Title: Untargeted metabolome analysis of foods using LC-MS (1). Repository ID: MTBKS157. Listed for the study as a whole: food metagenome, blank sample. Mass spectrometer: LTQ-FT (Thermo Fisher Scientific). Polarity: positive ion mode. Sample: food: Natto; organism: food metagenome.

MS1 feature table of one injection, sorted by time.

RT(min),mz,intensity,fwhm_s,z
30.81,789.186,2.5e5,16,-
30.83,338.171,4.3e5,14,1
30.83,390.698,3.9e5,20,-
30.86,231.169,3.9e5,32,-
30.86,390.187,3.4e5,43,-
30.86,332.182,2.8e5,23,-
30.86,461.334,2.3e5,8,-
30.88,690.521,3.5e5,14,-
30.88,613.799,3.5e5,12,-
30.88,375.187,2.5e5,32,2
30.88,552.422,2.3e5,7,-
30.88,591.227,1.9e5,15,-
30.90,621.322,7.4e5,18,2
30.92,465.256,5.9e5,15,2
30.92,690.534,3.4e5,9,-
30.92,929.506,2.9e5,15,1
30.92,403.255,2.4e5,45,-
30.92,552.432,2.2e5,14,-
30.92,373.281,2.0e5,12,-
30.95,376.171,2.7e5,15,-
30.95,332.182,2.1e5,17,-
30.97,359.229,4.2e5,13,1
30.97,690.554,3.8e5,16,-
30.97,929.478,2.6e5,39,-
30.99,229.155,6.9e5,16,1
30.99,229.153,3.0e5,16,-
30.99,554.338,1.9e5,56,-
31.01,506.261,3.2e5,13,1
31.01,789.207,2.7e5,11,-
31.04,460.277,3.5e5,15,1
31.04,474.269,3.1e5,13,2
31.04,690.565,3.1e5,8,-
31.04,316.515,2.0e5,8,-
31.06,679.261,7.0e5,11,1
31.06,593.293,5.1e5,11,1
31.06,534.260,4.7e5,13,-
31.06,613.834,3.7e5,16,-
31.06,552.450,2.5e5,13,-
31.06,431.250,2.3e5,8,-
31.06,424.965,1.9e5,13,-
